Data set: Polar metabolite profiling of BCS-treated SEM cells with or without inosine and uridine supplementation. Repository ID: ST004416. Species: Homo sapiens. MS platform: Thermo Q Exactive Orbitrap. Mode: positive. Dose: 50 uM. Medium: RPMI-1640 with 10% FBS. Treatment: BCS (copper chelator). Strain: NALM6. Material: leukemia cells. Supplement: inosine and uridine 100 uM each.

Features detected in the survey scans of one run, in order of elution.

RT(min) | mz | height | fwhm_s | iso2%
12.06 | 206.066 | 5.6e4 | 7 | -
12.08 | 72.081 | 6.2e4 | 27 | -
12.08 | 407.985 | 5.2e4 | 20 | -
12.10 | 250.051 | 5.7e4 | 12 | -
12.10 | 712.362 | 5.6e4 | 11 | -
12.10 | 214.032 | 5.5e4 | 26 | -
12.12 | 709.790 | 7.7e5 | 69 | -
12.12 | 498.109 | 7.2e4 | 38 | -
12.12 | 147.080 | 5.8e4 | 125 | -
12.12 | 124.039 | 5.3e4 | 22 | -
12.14 | 286.055 | 1.2e5 | 13 | -
12.14 | 475.069 | 8.9e4 | 25 | -
12.14 | 385.060 | 5.6e4 | 12 | -
12.16 | 453.087 | 7.7e4 | 30 | -
12.16 | 406.145 | 6.8e4 | 9 | -
12.16 | 712.218 | 5.9e4 | 18 | -
12.16 | 158.045 | 4.9e4 | 35 | -
12.18 | 503.064 | 1.1e5 | 22 | -
12.18 | 409.058 | 9.5e4 | 14 | -
12.20 | 445.098 | 1.3e5 | 17 | -
12.20 | 340.027 | 9.4e4 | 63 | -
12.20 | 473.032 | 9.3e4 | 17 | -
12.20 | 411.057 | 8.3e4 | 14 | -
12.20 | 536.006 | 7.5e4 | 30 | -
12.20 | 463.120 | 6.7e4 | 14 | -
12.20 | 357.249 | 5.9e4 | 24 | -
12.20 | 237.169 | 5.2e4 | 9 | -
12.22 | 446.094 | 5.6e5 | 18 | -
12.22 | 451.049 | 1.2e5 | 15 | -
12.26 | 752.512 | 5.6e4 | 6 | -
12.28 | 988.468 | 1.8e5 | 23 | -
12.28 | 70.065 | 1.1e5 | 20 | -
12.28 | 191.139 | 6.5e4 | 15 | -
12.28 | 377.011 | 6.0e4 | 17 | -
12.30 | 339.055 | 2.9e5 | 15 | -
12.30 | 988.882 | 2.2e5 | 11 | -
12.30 | 386.092 | 7.2e4 | 18 | -
12.30 | 228.232 | 6.6e4 | 148 | -
12.32 | 115.087 | 4.6e5 | 20 | -
12.32 | 988.528 | 2.4e5 | 19 | -
12.32 | 933.719 | 1.1e5 | 8 | -
12.32 | 158.081 | 6.8e4 | 159 | -
12.34 | 988.410 | 1.7e5 | 17 | -
12.36 | 988.823 | 2.3e5 | 18 | -
12.36 | 118.090 | 8.2e4 | 36 | -
12.36 | 188.128 | 7.2e4 | 127 | -
12.36 | 605.004 | 5.8e4 | 12 | -
12.38 | 243.157 | 2.7e5 | 24 | -
12.40 | 988.587 | 2.0e5 | 21 | -
12.40 | 933.834 | 1.3e5 | 29 | -
12.40 | 545.984 | 1.2e5 | 31 | -
12.40 | 345.044 | 8.1e4 | 17 | -
12.41 | 562.993 | 3.1e5 | 19 | -
12.41 | 363.055 | 3.0e5 | 18 | -
12.41 | 643.937 | 1.3e5 | 17 | -
12.41 | 385.037 | 1.3e5 | 20 | -
12.41 | 470.114 | 7.8e4 | 53 | -
12.41 | 585.959 | 6.1e4 | 19 | -
12.41 | 656.087 | 5.8e4 | 11 | -
12.41 | 164.091 | 5.8e4 | 100 | -
12.41 | 561.946 | 5.6e4 | 19 | -
12.43 | 586.993 | 8.6e5 | 20 | 16
12.43 | 563.977 | 4.3e5 | 20 | 16
12.43 | 152.057 | 3.8e5 | 21 | -
12.43 | 380.081 | 1.2e5 | 18 | -
12.43 | 621.943 | 8.8e4 | 43 | -
12.43 | 152.053 | 7.1e4 | 17 | -
12.43 | 256.100 | 6.1e4 | 65 | -
12.43 | 665.918 | 5.9e4 | 20 | -
12.45 | 567.947 | 1.7e5 | 21 | -
12.45 | 933.666 | 1.6e5 | 9 | -
12.45 | 368.082 | 1.5e5 | 20 | -
12.45 | 933.944 | 7.3e4 | 13 | -
12.47 | 435.172 | 1.7e5 | 12 | -
12.47 | 415.074 | 1.1e5 | 12 | -
12.47 | 567.963 | 9.2e4 | 20 | -
12.47 | 401.011 | 7.5e4 | 15 | -
12.47 | 243.659 | 6.0e4 | 25 | -
12.47 | 212.106 | 5.2e4 | 23 | -
12.49 | 399.100 | 4.4e5 | 13 | -
12.49 | 706.224 | 1.0e5 | 36 | -
12.49 | 373.037 | 7.5e4 | 23 | -
12.49 | 583.964 | 6.6e4 | 19 | -
12.49 | 328.109 | 6.6e4 | 118 | -
12.49 | 227.212 | 5.5e4 | 78 | -
12.49 | 431.934 | 5.2e4 | 17 | -
12.51 | 828.756 | 9.6e4 | 26 | -
12.53 | 988.705 | 2.2e5 | 14 | -
12.53 | 988.764 | 1.6e5 | 14 | -
12.53 | 989.060 | 9.1e4 | 18 | -
12.53 | 934.109 | 7.9e4 | 10 | -
12.53 | 274.274 | 4.9e4 | 30 | -
12.55 | 347.071 | 3.6e5 | 14 | -
12.55 | 933.556 | 1.3e5 | 6 | -
12.55 | 351.055 | 8.2e4 | 28 | -
12.55 | 189.135 | 7.3e4 | 30 | -
12.55 | 994.106 | 5.2e4 | 11 | -
12.55 | 96.044 | 4.9e4 | 27 | -
12.57 | 520.105 | 7.9e4 | 23 | -
12.59 | 933.612 | 7.9e4 | 12 | -
12.61 | 255.097 | 4.2e5 | 76 | -
12.61 | 988.940 | 1.1e5 | 11 | -
12.63 | 988.646 | 2.0e5 | 42 | -
12.63 | 712.075 | 8.4e4 | 12 | -
12.63 | 224.076 | 5.0e4 | 20 | -
12.65 | 988.527 | 1.9e5 | 7 | -
12.65 | 933.722 | 1.4e5 | 8 | -
12.65 | 933.777 | 1.1e5 | 33 | -
12.71 | 144.102 | 4.2e5 | 25 | -
12.71 | 386.995 | 1.6e5 | 15 | -
12.71 | 490.971 | 6.0e4 | 18 | -
12.71 | 390.958 | 5.6e4 | 117 | -
12.71 | 152.071 | 5.1e4 | 30 | -
12.71 | 137.071 | 5.1e4 | 107 | -
12.73 | 371.021 | 7.1e5 | 17 | -
12.73 | 331.029 | 2.5e5 | 17 | -
12.73 | 586.105 | 5.5e4 | 55 | -
12.75 | 348.055 | 7.7e4 | 14 | -
12.77 | 172.982 | 5.8e4 | 18 | -
12.79 | 393.003 | 1.1e5 | 19 | -
12.83 | 175.144 | 6.8e4 | 33 | -
12.83 | 230.027 | 5.2e4 | 32 | -
12.83 | 158.118 | 5.1e4 | 105 | -
12.83 | 118.090 | 5.1e4 | 32 | -
12.89 | 338.071 | 7.5e4 | 19 | -
12.91 | 712.218 | 6.8e4 | 14 | -
12.93 | 157.074 | 7.2e4 | 133 | -
12.93 | 182.081 | 5.7e4 | 78 | -
12.95 | 234.982 | 9.4e4 | 13 | -
12.95 | 216.632 | 8.9e4 | 25 | -
12.95 | 232.093 | 6.6e4 | 113 | -
12.95 | 343.027 | 5.7e4 | 12 | -
12.95 | 241.154 | 4.8e4 | 23 | -
12.99 | 933.724 | 5.8e4 | 10 | -
13.01 | 377.011 | 7.2e4 | 15 | -
13.03 | 361.036 | 5.7e5 | 17 | -
13.03 | 339.055 | 2.3e5 | 14 | -
13.03 | 779.608 | 1.2e5 | 38 | -
13.03 | 710.792 | 6.5e4 | 9 | -
13.03 | 106.086 | 5.4e4 | 55 | -
13.05 | 712.293 | 6.4e4 | 7 | -
13.05 | 322.093 | 6.4e4 | 13 | -
13.07 | 362.029 | 1.6e5 | 13 | -
13.07 | 73.902 | 1.0e5 | 5 | -
13.07 | 369.053 | 8.6e4 | 17 | -
13.09 | 380.129 | 5.8e5 | 13 | -
13.09 | 286.055 | 4.6e5 | 12 | -
13.09 | 258.060 | 2.5e5 | 14 | -
13.09 | 779.517 | 1.5e5 | 18 | -
13.09 | 240.050 | 1.0e5 | 13 | -
13.09 | 353.119 | 8.2e4 | 14 | -
13.09 | 166.050 | 7.0e4 | 42 | -
13.09 | 382.014 | 5.9e4 | 11 | -
13.09 | 383.129 | 5.9e4 | 12 | -
13.09 | 443.304 | 5.7e4 | 76 | -
13.09 | 682.104 | 5.3e4 | 7 | -
13.11 | 347.072 | 6.8e5 | 14 | -
13.11 | 276.071 | 5.0e5 | 12 | -
13.11 | 367.134 | 3.3e5 | 13 | -
13.11 | 555.146 | 3.2e5 | 14 | -
13.11 | 194.045 | 3.2e5 | 13 | -
13.11 | 714.725 | 2.7e5 | 21 | -
13.11 | 212.055 | 2.7e5 | 13 | -
13.11 | 441.134 | 2.7e5 | 13 | -
13.11 | 714.809 | 2.2e5 | 10 | -
13.11 | 464.007 | 1.7e5 | 14 | -
13.11 | 425.140 | 1.6e5 | 14 | -
13.11 | 492.182 | 7.7e4 | 11 | -
13.11 | 681.100 | 7.1e4 | 9 | -
13.11 | 469.129 | 5.9e4 | 12 | -
13.11 | 857.267 | 5.6e4 | 6 | -
13.11 | 660.172 | 5.2e4 | 6 | -
13.11 | 138.019 | 5.0e4 | 17 | -
13.13 | 366.040 | 3.5e5 | 15 | -
13.13 | 714.558 | 2.0e5 | 20 | -
13.13 | 779.699 | 1.3e5 | 9 | -
13.13 | 687.109 | 9.7e4 | 7 | -
13.13 | 779.790 | 7.5e4 | 11 | -
13.13 | 385.072 | 7.3e4 | 13 | -
13.13 | 129.018 | 5.8e4 | 15 | -
13.13 | 172.116 | 5.5e4 | 85 | -
13.15 | 714.641 | 2.1e5 | 35 | -
13.15 | 388.022 | 8.9e4 | 17 | -
13.15 | 988.824 | 8.1e4 | 14 | -
13.15 | 222.040 | 5.8e4 | 7 | -
13.17 | 659.979 | 6.8e4 | 17 | -
13.19 | 419.081 | 1.1e5 | 62 | -
13.19 | 659.593 | 7.5e4 | 7 | -
13.19 | 250.051 | 6.3e4 | 41 | -
13.23 | 659.901 | 8.5e4 | 30 | -
13.23 | 468.182 | 6.8e4 | 10 | -
13.23 | 857.568 | 5.4e4 | 7 | -
13.25 | 714.976 | 1.4e5 | 7 | -
13.25 | 140.034 | 5.4e4 | 44 | -
13.27 | 100.076 | 5.1e4 | 64 | -
13.31 | 399.144 | 5.6e4 | 28 | -
13.33 | 714.891 | 1.3e5 | 16 | -
13.33 | 712.220 | 9.3e4 | 20 | -
13.33 | 536.008 | 6.8e4 | 19 | -
13.33 | 459.074 | 5.7e4 | 36 | -
13.33 | 857.468 | 5.3e4 | 29 | -
13.35 | 857.368 | 5.1e4 | 22 | -
13.37 | 84.081 | 3.2e5 | 20 | -
13.37 | 129.102 | 3.1e5 | 25 | -
13.37 | 779.881 | 7.2e4 | 17 | -
13.37 | 154.130 | 6.4e4 | 20 | -
13.39 | 191.077 | 1.5e5 | 19 | -
13.39 | 706.081 | 7.5e4 | 11 | -
13.39 | 358.200 | 5.7e4 | 18 | -
13.41 | 169.095 | 1.9e5 | 22 | -
13.41 | 199.091 | 9.2e4 | 19 | -
13.41 | 617.695 | 5.8e4 | 18 | -
13.43 | 148.116 | 2.9e5 | 20 | -
13.43 | 154.124 | 2.5e5 | 20 | -
13.43 | 659.746 | 9.0e4 | 8 | -
13.45 | 714.474 | 1.6e5 | 7 | -
13.45 | 90.094 | 1.4e5 | 23 | -
13.45 | 136.100 | 1.4e5 | 19 | -
13.47 | 177.109 | 1.3e5 | 24 | -
13.47 | 214.032 | 5.8e4 | 73 | -
13.47 | 267.062 | 5.5e4 | 10 | -
13.49 | 828.757 | 5.6e4 | 13 | -
13.53 | 706.225 | 5.0e4 | 26 | -
13.61 | 266.172 | 6.5e4 | 38 | -
13.69 | 142.948 | 6.7e4 | 42 | -
13.71 | 70.065 | 2.0e5 | 6 | -
13.71 | 393.003 | 7.7e4 | 19 | -
13.71 | 386.995 | 6.4e4 | 13 | -
13.71 | 714.391 | 6.1e4 | 12 | -
13.73 | 371.021 | 2.9e5 | 18 | -
13.73 | 401.032 | 7.3e4 | 17 | -
13.75 | 175.109 | 5.1e5 | 35 | -
13.75 | 96.044 | 5.0e4 | 44 | -
13.77 | 366.066 | 6.2e5 | 20 | -
13.77 | 175.055 | 2.6e5 | 5 | -
13.77 | 349.039 | 1.9e5 | 20 | -
13.77 | 367.093 | 6.7e4 | 59 | -
13.77 | 659.671 | 5.1e4 | 11 | -
13.79 | 281.029 | 7.9e4 | 25 | -
13.79 | 705.937 | 6.5e4 | 8 | -
13.79 | 331.029 | 5.0e4 | 13 | -
13.81 | 130.097 | 7.5e5 | 7 | -
13.81 | 827.754 | 9.6e4 | 15 | -
13.83 | 779.609 | 1.0e5 | 8 | -
13.83 | 185.118 | 6.3e4 | 7 | -
13.83 | 396.076 | 5.3e4 | 19 | -
13.83 | 288.195 | 5.3e4 | 42 | -
13.85 | 560.109 | 8.6e4 | 18 | -
13.85 | 169.134 | 6.1e4 | 18 | -
13.86 | 714.475 | 1.1e5 | 6 | -
13.86 | 404.308 | 5.2e4 | 6 | -
13.86 | 277.179 | 5.1e4 | 36 | -
13.88 | 70.065 | 8.7e5 | 9 | -
13.88 | 175.134 | 3.4e5 | 7 | -
13.88 | 157.108 | 2.6e5 | 11 | -
13.88 | 270.148 | 2.4e5 | 89 | -
13.88 | 175.101 | 2.3e5 | 11 | -
13.88 | 428.036 | 1.4e5 | 18 | -
13.88 | 468.389 | 6.4e4 | 13 | -
13.88 | 305.268 | 5.2e4 | 37 | -
13.90 | 621.068 | 1.4e5 | 15 | -
13.90 | 993.906 | 1.2e5 | 11 | -
13.90 | 154.086 | 6.1e4 | 94 | -
13.92 | 129.138 | 6.0e5 | 8 | -
13.92 | 114.102 | 8.2e4 | 25 | -
13.92 | 178.126 | 6.0e4 | 25 | -
13.94 | 116.070 | 7.1e5 | 7 | -
13.94 | 828.255 | 2.3e5 | 34 | -
13.94 | 73.063 | 2.0e5 | 25 | -
13.94 | 712.077 | 1.5e5 | 13 | -
13.94 | 179.090 | 1.5e5 | 25 | -
13.94 | 393.194 | 1.0e5 | 17 | -
13.94 | 131.129 | 9.2e4 | 17 | -
13.94 | 388.253 | 6.0e4 | 96 | -
13.94 | 227.175 | 5.3e4 | 11 | -
13.94 | 172.170 | 4.9e4 | 15 | -
13.96 | 122.096 | 6.6e5 | 20 | -
13.96 | 218.186 | 2.9e5 | 24 | -
13.96 | 74.023 | 1.7e5 | 14 | -
13.96 | 339.031 | 6.4e4 | 31 | -
13.96 | 159.157 | 6.1e4 | 87 | -
13.96 | 163.050 | 5.8e4 | 6 | -
13.96 | 150.055 | 5.2e4 | 11 | -
13.96 | 256.227 | 5.1e4 | 21 | -
13.96 | 156.138 | 5.1e4 | 58 | -
13.98 | 74.096 | 6.3e5 | 28 | -
13.98 | 219.083 | 5.1e5 | 26 | -
13.98 | 188.176 | 3.9e5 | 146 | -
13.98 | 157.108 | 2.8e5 | 20 | -
13.98 | 712.219 | 1.2e5 | 26 | -
13.98 | 712.363 | 1.2e5 | 8 | -
13.98 | 235.056 | 1.0e5 | 20 | -
13.98 | 106.086 | 6.9e4 | 42 | -
13.98 | 124.041 | 5.7e4 | 6 | -
13.98 | 114.066 | 5.6e4 | 12 | -
13.98 | 380.336 | 5.1e4 | 32 | -
13.98 | 271.226 | 4.9e4 | 15 | -
13.98 | 391.053 | 4.8e4 | 6 | -
14.00 | 386.206 | 2.9e5 | 18 | -
14.00 | 349.230 | 2.3e5 | 14 | -
14.00 | 706.082 | 1.9e5 | 7 | -
14.00 | 618.073 | 1.7e5 | 15 | -
14.00 | 219.108 | 1.7e5 | 20 | -
14.00 | 238.114 | 1.4e5 | 28 | -
14.00 | 213.075 | 1.4e5 | 21 | -
14.00 | 295.068 | 1.1e5 | 25 | -
14.00 | 203.223 | 1.0e5 | 20 | -
14.00 | 710.650 | 8.2e4 | 14 | -
14.00 | 458.307 | 7.3e4 | 49 | -
14.00 | 447.198 | 7.3e4 | 11 | -
14.00 | 241.064 | 7.2e4 | 18 | -
14.00 | 229.091 | 6.3e4 | 24 | -
14.02 | 129.138 | 7.5e5 | 11 | -
14.02 | 175.131 | 3.9e5 | 15 | -
14.02 | 157.170 | 3.5e5 | 125 | -
14.02 | 371.212 | 2.9e5 | 15 | -
14.02 | 355.154 | 2.0e5 | 25 | -
14.02 | 207.109 | 1.8e5 | 18 | -
14.02 | 138.105 | 1.6e5 | 17 | -
14.02 | 87.079 | 1.5e5 | 27 | -
14.02 | 167.104 | 1.4e5 | 30 | -
14.02 | 118.090 | 9.7e4 | 11 | -
14.02 | 621.820 | 9.4e4 | 22 | -
14.02 | 359.238 | 8.9e4 | 9 | -
14.02 | 215.223 | 8.2e4 | 14 | -
14.02 | 203.062 | 7.7e4 | 39 | -
14.02 | 381.220 | 7.6e4 | 7 | -
14.02 | 294.115 | 7.0e4 | 25 | -
14.02 | 539.993 | 6.8e4 | 41 | -
14.02 | 259.075 | 5.3e4 | 25 | -
14.02 | 371.198 | 5.1e4 | 17 | -
14.02 | 191.164 | 5.0e4 | 8 | -
14.02 | 258.109 | 4.9e4 | 11 | -
14.02 | 142.086 | 4.9e4 | 24 | -
14.04 | 70.065 | 9.4e5 | 13 | -
14.04 | 175.129 | 6.2e5 | 21 | -
14.04 | 710.507 | 2.1e5 | 8 | -
14.04 | 617.948 | 2.1e5 | 7 | -
14.04 | 160.181 | 1.5e5 | 17 | -
14.04 | 350.326 | 8.1e4 | 20 | -
14.04 | 187.131 | 7.3e4 | 32 | -
14.04 | 432.280 | 6.4e4 | 71 | -
14.04 | 117.074 | 5.5e4 | 15 | -
14.04 | 237.080 | 4.9e4 | 26 | -
14.06 | 184.124 | 7.6e5 | 33 | -
14.06 | 184.130 | 2.9e5 | 28 | -
14.06 | 621.568 | 2.7e5 | 15 | -
14.06 | 119.085 | 1.9e5 | 15 | -
14.06 | 112.112 | 1.3e5 | 20 | -
14.06 | 317.049 | 1.2e5 | 30 | -
14.06 | 185.134 | 1.1e5 | 24 | -
14.06 | 118.089 | 1.1e5 | 21 | -
14.06 | 310.310 | 4.9e4 | 15 | -
14.08 | 175.179 | 5.6e5 | 15 | -
14.08 | 175.145 | 1.3e5 | 18 | -
14.08 | 175.092 | 9.8e4 | 9 | -
14.08 | 198.104 | 9.5e4 | 25 | -
14.08 | 185.059 | 7.2e4 | 18 | -
14.08 | 180.074 | 7.1e4 | 18 | -
14.08 | 323.015 | 5.0e4 | 9 | -
14.10 | 175.147 | 1.1e5 | 11 | -
14.10 | 714.726 | 8.5e4 | 11 | -
14.10 | 614.482 | 5.6e4 | 32 | -
14.10 | 680.478 | 5.4e4 | 19 | -
14.12 | 116.070 | 6.3e5 | 27 | -
14.12 | 175.184 | 2.5e5 | 21 | -
14.12 | 185.136 | 1.5e5 | 31 | -
14.12 | 618.199 | 1.4e5 | 8 | -
14.12 | 75.075 | 1.2e5 | 25 | -
14.12 | 252.163 | 1.1e5 | 23 | -
14.12 | 435.219 | 5.0e4 | 46 | -
14.12 | 328.109 | 4.9e4 | 8 | -
14.14 | 175.054 | 4.4e5 | 20 | -
14.14 | 253.096 | 1.7e5 | 34 | -
14.14 | 177.126 | 1.2e5 | 14 | -
14.14 | 130.142 | 6.1e4 | 25 | -
14.18 | 663.454 | 5.0e4 | 14 | -
14.22 | 122.096 | 5.5e5 | 9 | -
14.22 | 714.475 | 1.0e5 | 9 | -
14.22 | 993.303 | 5.0e4 | 10 | -
14.24 | 175.112 | 8.7e5 | 40 | -
14.24 | 506.257 | 5.8e4 | 21 | -
14.24 | 158.081 | 5.6e4 | 7 | -
14.24 | 163.050 | 5.0e4 | 19 | -
14.26 | 714.642 | 9.2e4 | 7 | -
14.26 | 237.169 | 6.2e4 | 70 | -
14.26 | 118.065 | 5.0e4 | 14 | -
14.28 | 119.085 | 1.8e5 | 7 | -
14.28 | 705.938 | 7.8e4 | 12 | -
14.28 | 180.065 | 5.4e4 | 11 | -
14.30 | 526.104 | 7.6e4 | 44 | -
14.30 | 185.120 | 5.7e4 | 12 | -
14.30 | 570.457 | 5.3e4 | 55 | -
14.34 | 993.705 | 7.8e4 | 30 | -
14.34 | 175.136 | 7.1e4 | 20 | -
14.34 | 190.138 | 5.4e4 | 26 | -
14.38 | 192.138 | 5.2e4 | 126 | -
14.40 | 189.135 | 6.4e5 | 25 | -
14.40 | 119.085 | 1.8e5 | 7 | -
14.40 | 714.558 | 8.2e4 | 5 | -
